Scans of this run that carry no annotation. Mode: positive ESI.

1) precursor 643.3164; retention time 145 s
mz,intensity
602.019,100
474.092,93
367.432,80
310.209,77
514.304,77
589.653,77
456.461,73
267.004,66
471.830,66
509.131,66

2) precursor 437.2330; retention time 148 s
mz,intensity
437.233,100
180.060,11
120.082,4
240.083,4
236.109,3
239.062,3
413.477,3
173.034,3
225.032,3
280.973,3

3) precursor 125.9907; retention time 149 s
mz,intensity
84.961,100
102.973,11
102.962,8
104.986,7
109.100,7

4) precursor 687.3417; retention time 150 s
mz,intensity
687.342,100
236.089,11
457.501,11
611.297,11
431.024,10
432.074,10
207.058,10
586.980,10
441.272,9
265.946,9

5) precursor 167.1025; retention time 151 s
mz,intensity
84.962,100
167.104,52
102.972,31
120.982,29
125.987,25
162.006,16
143.996,14
139.976,9
134.041,8
148.996,8

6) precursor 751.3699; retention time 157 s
mz,intensity
366.135,100
138.055,95
204.082,56
168.063,45
545.302,30
670.842,20
139.057,15
645.740,14
439.874,14
199.180,13

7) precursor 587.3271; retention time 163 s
mz,intensity
587.329,100
133.083,35
155.068,20
401.841,11
126.066,11
456.380,10
513.723,10
90.068,10
168.070,10
279.035,10

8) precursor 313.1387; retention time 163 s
mz,intensity
313.140,100
149.057,54
291.129,15
174.896,14
166.056,12
183.080,11
120.080,10
249.092,10
207.044,9
145.015,8

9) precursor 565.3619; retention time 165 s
mz,intensity
547.332,100
89.061,62
565.364,45
133.086,36
177.109,32
548.331,28
549.336,12
87.045,11
327.192,6
175.095,6

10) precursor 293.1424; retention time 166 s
mz,intensity
293.144,100
218.097,23
207.050,17
251.082,15
161.077,13
126.045,12
274.143,11
281.928,10
271.144,9
222.072,9

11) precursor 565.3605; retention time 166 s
mz,intensity
547.335,100
89.062,70
548.331,40
177.115,33
133.085,30
414.500,26
508.034,23
238.122,22
413.876,22
213.120,21

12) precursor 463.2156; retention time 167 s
mz,intensity
463.212,100
461.199,16
378.976,15
460.180,14
409.059,13
321.916,12
415.202,12
460.718,12
173.012,11
429.952,11

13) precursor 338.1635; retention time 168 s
mz,intensity
338.160,100
336.148,10
100.053,6
264.025,5
232.051,5
80.057,5
177.113,5
133.093,5
81.037,4
218.108,4

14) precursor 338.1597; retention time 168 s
mz,intensity
338.163,100
332.223,7
131.070,6
285.029,6
120.055,6
282.991,5
140.996,5
309.950,5
336.155,5
315.133,4

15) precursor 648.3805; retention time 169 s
mz,intensity
648.371,100
89.062,26
632.358,19
631.334,18
173.080,16
87.044,16
155.074,14
488.229,12
523.110,12
338.195,11

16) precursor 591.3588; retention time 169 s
mz,intensity
133.085,100
89.062,81
591.364,76
177.110,58
221.136,17
131.071,13
134.090,13
353.219,12
87.045,12
265.160,11

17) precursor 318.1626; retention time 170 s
mz,intensity
318.164,100
316.152,10
232.941,5
257.018,5
277.886,5
149.055,4
298.902,4
170.018,4
171.959,3
108.089,3

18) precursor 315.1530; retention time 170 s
mz,intensity
315.155,100
149.058,59
293.138,22
129.054,11
207.048,10
310.863,8
196.071,7
210.115,7
253.043,7
254.076,7

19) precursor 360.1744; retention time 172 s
mz,intensity
360.177,100
357.669,3
358.169,2
358.665,2
164.058,2
88.907,2
84.082,1
275.976,1
337.126,1
110.070,1

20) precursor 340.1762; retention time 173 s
mz,intensity
340.176,100
89.062,14
242.977,7
133.085,7
329.683,6
129.103,5
242.921,5
293.910,5
122.067,4
175.112,4

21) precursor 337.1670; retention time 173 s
mz,intensity
337.170,100
133.087,33
89.062,32
144.077,19
315.155,16
166.088,10
120.079,10
188.105,9
288.955,9
129.059,8

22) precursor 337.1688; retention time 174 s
mz,intensity
337.169,100
166.089,8
233.067,8
315.659,7
89.064,7
207.054,6
133.085,5
177.105,4
218.103,4
87.045,4

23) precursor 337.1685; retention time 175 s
mz,intensity
337.169,100
329.182,9
89.061,9
190.010,6
251.081,6
207.045,6
331.217,6
131.005,6
314.052,6
335.072,5

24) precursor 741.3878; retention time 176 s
mz,intensity
741.388,100
738.434,2
699.150,1
499.393,1
404.183,1
252.123,1
534.024,1
738.394,1
89.061,1
369.234,1

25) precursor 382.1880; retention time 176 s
mz,intensity
382.187,100
89.061,9
337.928,3
380.188,3
87.045,3
380.124,2
99.044,2
288.973,2
83.052,2
211.194,2

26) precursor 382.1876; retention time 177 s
mz,intensity
382.189,100
133.087,5
379.680,3
380.202,3
230.107,3
369.984,3
380.179,3
251.077,2
268.129,1
362.246,1

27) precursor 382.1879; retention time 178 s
mz,intensity
382.189,100
380.187,7
337.809,4
121.105,4
323.395,4
371.705,3
83.054,3
319.076,3
308.048,3
268.078,3

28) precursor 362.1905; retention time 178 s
mz,intensity
362.190,100
89.062,8
360.181,4
133.090,3
316.755,2
107.069,2
246.013,2
299.329,2
166.087,2
238.152,2

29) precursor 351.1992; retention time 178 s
mz,intensity
89.061,100
166.091,92
133.086,50
144.076,40
188.103,26
177.112,25
261.130,13
283.174,12
284.176,10
331.173,10

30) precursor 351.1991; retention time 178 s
mz,intensity
133.086,100
89.062,80
166.092,47
188.101,46
144.077,44
221.135,24
210.120,18
265.177,16
175.097,15
340.723,15

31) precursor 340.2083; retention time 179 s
mz,intensity
89.061,100
133.086,88
177.113,49
221.133,35
124.082,25
80.058,18
338.111,18
155.096,16
87.046,16
146.102,11

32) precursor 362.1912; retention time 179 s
mz,intensity
362.192,100
89.061,11
360.172,7
293.914,6
171.090,6
325.083,5
186.873,4
202.020,4
215.142,4
230.998,4

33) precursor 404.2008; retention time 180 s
mz,intensity
404.201,100
401.693,6
133.085,3
402.193,3
89.060,2
393.210,1
177.110,1
402.690,1
252.123,1
270.176,1

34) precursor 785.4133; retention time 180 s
mz,intensity
785.415,100
781.484,1
629.166,1
681.039,1
577.913,1
200.981,1
612.330,1
111.043,1
646.228,1
673.570,1

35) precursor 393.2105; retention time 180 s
mz,intensity
89.061,100
133.087,19
393.210,16
391.191,14
230.113,13
375.199,10
83.050,10
186.086,9
305.161,9
252.128,9

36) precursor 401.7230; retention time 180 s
mz,intensity
89.061,100
393.215,73
133.084,54
251.079,51
230.113,41
274.139,40
331.173,39
111.043,39
166.085,32
379.677,32

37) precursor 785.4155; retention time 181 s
mz,intensity
785.415,100
781.460,3
133.085,3
573.794,2
407.866,2
535.953,2
513.184,2
782.461,2
601.662,2
263.092,2

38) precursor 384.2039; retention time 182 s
mz,intensity
384.204,100
381.698,6
89.062,5
382.192,4
382.700,3
144.077,3
177.111,3
166.092,2
133.086,2
205.130,2

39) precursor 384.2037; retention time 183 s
mz,intensity
384.205,100
382.186,11
205.128,8
331.211,7
166.089,6
89.061,5
336.936,5
381.701,5
188.102,4
361.249,4

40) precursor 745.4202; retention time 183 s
mz,intensity
745.422,100
456.027,4
491.513,3
208.078,3
220.936,3
412.191,3
506.730,3
743.391,3
378.995,3
440.017,3

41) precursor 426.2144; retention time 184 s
mz,intensity
426.214,100
423.710,6
89.062,3
133.086,2
415.226,1
230.110,1
424.203,1
208.101,1
177.118,1
129.057,1

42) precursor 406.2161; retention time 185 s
mz,intensity
406.218,100
404.204,16
133.085,13
89.061,13
404.705,8
403.717,7
177.113,5
166.089,4
144.077,4
254.141,3

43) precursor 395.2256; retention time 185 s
mz,intensity
89.061,100
133.085,75
188.098,33
166.092,30
210.112,20
177.111,17
144.074,14
107.073,14
395.232,13
216.270,11

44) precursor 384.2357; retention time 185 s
mz,intensity
133.086,100
89.061,74
177.109,67
155.099,43
102.069,42
80.056,29
124.082,18
331.218,17
199.123,14
146.093,11

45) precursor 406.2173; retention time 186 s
mz,intensity
406.217,100
404.203,8
403.715,8
89.062,4
133.085,4
404.700,2
177.111,2
166.088,2
188.106,2
87.045,1

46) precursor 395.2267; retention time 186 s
mz,intensity
133.086,100
89.061,84
188.103,35
144.077,29
166.091,27
177.112,20
210.116,19
221.141,15
134.090,14
232.123,12

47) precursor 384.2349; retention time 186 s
mz,intensity
89.062,100
133.088,69
177.112,49
155.099,38
107.071,18
331.217,14
124.081,12
146.095,11
221.135,10
80.059,10

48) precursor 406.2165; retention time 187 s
mz,intensity
406.218,100
403.709,22
232.130,9
272.940,8
86.099,8
89.059,8
133.088,8
404.226,8
201.114,6
207.053,6

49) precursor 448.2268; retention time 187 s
mz,intensity
448.227,100
445.723,10
445.217,5
89.061,4
274.142,3
437.236,2
437.740,2
446.223,2
133.087,2
393.206,1

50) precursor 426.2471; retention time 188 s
mz,intensity
89.061,100
87.044,40
175.097,36
133.085,30
241.133,28
177.113,23
254.149,20
166.090,19
199.090,18
144.078,18

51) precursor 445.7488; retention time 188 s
mz,intensity
437.237,100
428.130,74
133.087,64
89.062,64
111.046,56
99.043,47
429.142,44
163.028,42
434.762,38
233.069,35

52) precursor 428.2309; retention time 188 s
mz,intensity
428.230,100
425.724,12
426.215,11
89.062,8
133.085,8
426.719,4
177.111,4
144.078,3
417.242,3
87.045,3

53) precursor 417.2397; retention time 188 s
mz,intensity
89.061,100
166.088,69
133.085,56
144.075,46
188.102,40
210.115,26
177.112,26
199.129,19
87.045,12
305.143,12

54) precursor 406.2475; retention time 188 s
mz,intensity
89.061,100
133.086,99
177.110,49
80.057,32
155.098,29
102.070,22
178.113,15
221.138,13
146.098,10
199.124,10

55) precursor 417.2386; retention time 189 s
mz,intensity
89.061,100
133.085,58
166.090,44
144.076,40
188.103,40
232.130,21
210.115,17
177.112,17
221.138,14
90.066,10

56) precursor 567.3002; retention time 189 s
mz,intensity
567.301,100
564.289,52
564.787,21
565.300,11
556.807,9
89.062,9
437.222,7
349.181,5
261.132,5
137.058,4

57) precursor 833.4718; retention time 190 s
mz,intensity
833.476,100
671.407,6
829.480,5
261.066,5
678.457,5
134.087,5
427.047,5
458.443,5
725.201,5
270.864,5

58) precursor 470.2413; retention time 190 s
mz,intensity
470.241,100
467.233,14
467.738,10
459.251,5
89.062,5
133.088,4
468.238,3
459.753,2
177.113,2
468.740,1

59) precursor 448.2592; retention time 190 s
mz,intensity
89.062,100
133.086,75
177.111,31
111.042,19
166.091,19
87.046,18
349.182,17
241.133,15
153.084,14
175.097,12

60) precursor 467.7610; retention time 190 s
mz,intensity
459.252,100
133.087,87
274.143,59
89.061,40
129.052,34
155.069,33
252.124,31
217.116,28
365.145,25
189.088,25

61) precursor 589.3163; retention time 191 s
mz,intensity
589.312,100
586.303,26
586.803,22
133.087,15
89.061,13
587.309,11
578.821,7
578.325,6
579.328,5
233.061,4

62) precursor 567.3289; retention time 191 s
mz,intensity
133.087,100
89.061,97
177.109,37
564.287,32
564.798,31
155.069,29
250.142,29
327.194,26
265.164,26
565.293,26

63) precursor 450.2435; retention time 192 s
mz,intensity
450.242,100
448.229,14
447.735,11
447.231,10
89.062,9
133.086,8
448.736,5
439.252,4
188.107,4
166.092,3

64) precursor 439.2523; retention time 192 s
mz,intensity
89.061,100
133.085,74
177.113,44
144.075,40
188.102,35
166.089,32
378.099,31
437.167,27
420.144,18
379.091,15

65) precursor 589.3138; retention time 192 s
mz,intensity
589.312,100
586.302,32
89.063,12
586.812,10
587.306,10
578.317,7
578.824,4
349.186,4
133.087,4
251.069,3

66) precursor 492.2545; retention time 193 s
mz,intensity
492.255,100
489.245,8
489.748,6
481.268,6
133.086,3
177.110,3
490.270,3
89.062,2
481.765,2
482.269,2

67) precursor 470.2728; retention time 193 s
mz,intensity
89.061,100
133.085,70
111.045,34
177.113,33
285.159,33
87.046,32
155.068,28
241.133,23
90.064,22
263.146,19

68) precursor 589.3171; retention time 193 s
mz,intensity
589.313,100
133.084,26
89.063,25
586.308,21
177.113,16
586.808,16
587.302,11
239.148,10
283.170,7
349.181,6

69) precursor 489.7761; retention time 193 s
mz,intensity
481.265,100
133.087,67
296.151,49
481.765,47
177.107,38
218.113,28
89.060,26
177.043,23
479.237,23
189.101,23

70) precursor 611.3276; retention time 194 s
mz,intensity
611.329,100
608.318,22
608.823,18
133.085,10
600.334,10
609.327,8
89.061,5
600.842,5
177.111,3
233.064,3

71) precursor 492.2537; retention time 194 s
mz,intensity
492.255,100
489.241,13
133.084,5
89.063,4
489.744,3
318.165,3
490.254,3
481.165,3
481.268,3
210.122,2

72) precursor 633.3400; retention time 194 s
mz,intensity
633.341,100
630.325,25
630.831,18
89.060,14
631.343,11
133.091,7
382.934,6
229.156,6
371.217,5
547.264,5

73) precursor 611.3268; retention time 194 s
mz,intensity
611.328,100
608.317,25
608.819,22
89.062,7
609.326,6
600.334,6
133.087,5
600.833,4
177.109,4
601.335,4

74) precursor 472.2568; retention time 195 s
mz,intensity
472.257,100
89.062,14
133.087,13
469.249,10
469.750,8
210.115,5
470.242,5
263.145,4
470.752,4
177.109,4

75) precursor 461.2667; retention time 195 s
mz,intensity
133.087,100
89.062,80
188.102,36
447.883,33
232.129,29
210.114,29
166.089,26
177.113,22
283.164,16
221.142,16

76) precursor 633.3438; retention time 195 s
mz,intensity
633.338,100
630.333,31
630.834,25
133.086,13
89.062,10
631.331,8
622.350,7
622.850,7
177.112,4
623.350,2

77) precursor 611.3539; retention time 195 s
mz,intensity
89.062,100
133.087,78
608.315,78
177.110,55
608.819,41
239.147,23
272.150,22
283.170,20
609.310,20
131.068,19

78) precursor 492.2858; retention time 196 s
mz,intensity
89.063,100
133.086,63
111.045,37
177.114,29
197.108,15
219.119,14
186.120,14
489.746,14
87.046,14
100.055,12

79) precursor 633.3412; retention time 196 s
mz,intensity
633.340,100
630.332,26
630.833,19
133.086,10
622.348,8
622.850,7
89.062,7
631.338,6
177.109,5
283.173,2

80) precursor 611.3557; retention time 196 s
mz,intensity
133.085,100
89.062,83
608.323,42
608.822,28
600.339,25
87.048,23
155.071,22
287.150,21
177.109,20
195.123,19

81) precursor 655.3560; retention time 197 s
mz,intensity
655.353,100
652.346,26
652.844,18
89.060,18
133.085,16
653.345,9
177.110,6
283.176,6
653.842,5
207.055,4

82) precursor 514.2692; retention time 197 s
mz,intensity
514.264,100
133.084,20
511.259,15
89.061,15
347.824,8
131.072,7
511.754,7
275.145,7
204.083,6
435.160,6

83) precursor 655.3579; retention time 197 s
mz,intensity
655.353,100
652.847,27
652.347,22
89.061,11
133.085,9
653.347,9
644.364,8
644.863,6
177.110,5
261.128,3

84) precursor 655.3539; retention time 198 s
mz,intensity
655.353,100
652.346,27
652.846,18
653.348,10
133.086,9
644.359,9
644.862,6
177.110,6
89.062,6
653.845,4

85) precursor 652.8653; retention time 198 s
mz,intensity
133.085,100
644.367,99
89.062,89
437.232,51
644.860,49
207.055,46
645.369,37
327.202,33
87.047,32
233.067,26

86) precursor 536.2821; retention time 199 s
mz,intensity
536.280,100
534.311,7
525.301,7
533.789,7
133.087,6
392.196,5
448.211,5
177.126,5
372.354,4
337.117,4

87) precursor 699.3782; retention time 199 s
mz,intensity
699.379,100
696.372,23
696.880,19
697.378,11
688.891,6
688.384,5
689.391,4
697.864,4
133.086,3
277.100,2

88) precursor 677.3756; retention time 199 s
mz,intensity
677.366,100
674.359,25
674.860,19
133.085,11
675.363,10
89.061,10
666.370,8
177.113,7
666.876,5
675.859,3

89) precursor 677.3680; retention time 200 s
mz,intensity
677.366,100
674.358,28
674.861,21
675.357,10
666.377,8
133.084,6
177.110,6
89.061,5
666.876,5
667.371,3

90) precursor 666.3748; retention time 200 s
mz,intensity
666.373,100
133.085,85
89.060,84
393.213,50
437.238,47
525.282,31
87.046,30
438.237,27
481.250,27
261.132,25

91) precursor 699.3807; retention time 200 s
mz,intensity
699.380,100
696.876,22
133.085,17
696.367,14
697.368,13
89.062,8
688.384,7
437.233,7
415.251,6
327.195,5

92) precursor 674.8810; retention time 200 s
mz,intensity
133.086,100
666.876,94
666.368,93
89.060,52
177.109,47
667.381,36
233.065,29
136.073,20
239.144,18
503.302,17

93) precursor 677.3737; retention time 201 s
mz,intensity
677.366,100
674.356,22
674.865,17
133.085,15
675.374,10
666.878,7
666.372,7
89.061,7
177.110,5
675.108,4

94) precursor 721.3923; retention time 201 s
mz,intensity
721.394,100
718.884,19
718.381,12
719.388,9
719.420,7
710.407,5
719.888,4
133.087,4
481.262,4
710.909,4

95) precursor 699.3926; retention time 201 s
mz,intensity
696.370,100
696.872,81
89.061,44
697.378,37
133.086,25
688.384,20
177.111,19
688.880,15
697.879,15
233.070,11

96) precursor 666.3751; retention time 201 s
mz,intensity
666.371,100
133.085,58
89.060,40
393.210,38
305.155,38
525.288,37
87.049,31
177.108,30
569.314,26
655.383,21

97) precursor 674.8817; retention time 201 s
mz,intensity
133.086,100
89.062,91
666.372,53
177.111,49
243.120,17
283.168,16
175.098,13
113.060,13
221.136,13
655.384,12

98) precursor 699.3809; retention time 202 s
mz,intensity
699.380,100
696.372,19
696.877,19
133.085,13
697.380,9
688.392,7
89.061,5
697.880,4
688.890,4
177.111,4

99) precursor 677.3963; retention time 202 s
mz,intensity
133.086,100
89.062,49
177.110,43
674.365,41
674.859,35
675.366,18
175.097,14
239.146,14
87.046,13
243.119,12

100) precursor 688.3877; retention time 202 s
mz,intensity
688.387,100
133.086,74
89.061,61
481.260,44
305.153,29
393.209,28
261.124,20
677.402,19
437.240,18
177.112,18

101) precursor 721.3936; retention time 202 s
mz,intensity
721.392,100
718.888,22
133.085,17
89.062,15
718.383,15
177.110,9
719.400,9
710.400,7
87.047,6
233.064,4

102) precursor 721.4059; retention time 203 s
mz,intensity
718.382,100
718.895,93
133.086,59
89.061,44
719.393,36
177.109,35
710.402,31
710.902,31
719.905,25
327.201,24

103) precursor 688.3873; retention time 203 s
mz,intensity
688.389,100
133.086,98
89.061,79
177.110,52
481.260,50
437.230,40
261.130,31
221.143,25
393.205,25
525.292,22

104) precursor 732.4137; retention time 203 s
mz,intensity
707.363,100
732.406,81
699.377,73
133.085,58
707.860,56
89.061,50
177.112,37
569.313,31
481.264,31
729.376,25

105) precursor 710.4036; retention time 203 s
mz,intensity
710.406,100
89.060,69
177.110,52
133.085,45
707.923,30
481.254,28
437.233,23
685.347,19
636.347,18
349.181,17

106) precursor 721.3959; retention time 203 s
mz,intensity
721.392,100
718.887,27
718.384,26
719.396,12
133.086,9
710.402,9
89.061,9
710.903,6
177.110,3
711.403,3

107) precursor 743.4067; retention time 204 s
mz,intensity
743.403,100
740.906,19
740.388,18
133.085,13
741.403,12
732.914,8
732.420,8
89.060,7
733.416,5
393.213,4

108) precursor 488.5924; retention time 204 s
mz,intensity
488.592,100
486.584,59
486.918,49
89.060,14
133.088,11
437.237,7
217.106,6
207.051,6
233.064,6
481.263,5

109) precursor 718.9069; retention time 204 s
mz,intensity
710.401,100
89.061,74
133.086,73
710.902,50
177.111,35
711.404,25
87.046,21
569.316,15
481.261,13
305.153,13

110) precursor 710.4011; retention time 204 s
mz,intensity
89.061,100
133.086,83
710.399,78
177.110,30
481.272,24
707.926,24
525.281,21
87.046,20
393.204,20
261.128,19

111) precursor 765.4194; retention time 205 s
mz,intensity
765.420,100
762.410,18
762.918,16
763.432,16
754.929,10
754.427,8
89.061,5
763.899,4
233.065,4
321.111,4

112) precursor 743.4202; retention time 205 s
mz,intensity
740.905,100
740.392,67
741.413,46
133.084,45
177.110,36
89.060,26
732.921,23
732.409,20
327.198,11
349.184,11

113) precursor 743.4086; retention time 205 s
mz,intensity
743.407,100
740.903,26
740.398,24
741.410,12
732.415,10
177.109,8
133.085,7
732.923,6
89.062,6
733.419,4

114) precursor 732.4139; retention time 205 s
mz,intensity
133.085,100
732.412,90
177.112,87
89.062,78
729.936,48
481.261,42
305.153,29
349.187,28
525.289,28
721.419,27

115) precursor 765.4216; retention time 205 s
mz,intensity
765.420,100
762.916,23
762.411,21
89.059,13
763.413,11
754.926,8
133.086,8
754.422,7
481.253,5
763.913,5

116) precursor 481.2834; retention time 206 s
mz,intensity
89.062,100
133.086,57
177.110,28
111.047,12
87.046,12
283.174,9
155.070,9
81.035,8
124.080,7
239.148,7

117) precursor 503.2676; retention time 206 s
mz,intensity
503.269,100
501.261,83
501.597,74
89.061,17
133.085,16
393.208,8
481.257,8
437.234,7
207.052,6
189.044,5

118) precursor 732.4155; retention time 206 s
mz,intensity
732.413,100
133.086,74
89.062,71
177.111,35
569.317,25
721.421,24
393.208,23
525.289,21
481.263,19
729.940,19

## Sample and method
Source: Homo sapiens
Instrument: impact
Preparation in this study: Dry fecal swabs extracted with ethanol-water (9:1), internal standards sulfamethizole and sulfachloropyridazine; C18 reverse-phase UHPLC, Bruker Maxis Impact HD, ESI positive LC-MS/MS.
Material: feces
Clinical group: healthy
Method: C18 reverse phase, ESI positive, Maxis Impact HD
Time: day 6
Extract: ethanol-water (9:1)
Project: Malawi Legume Study
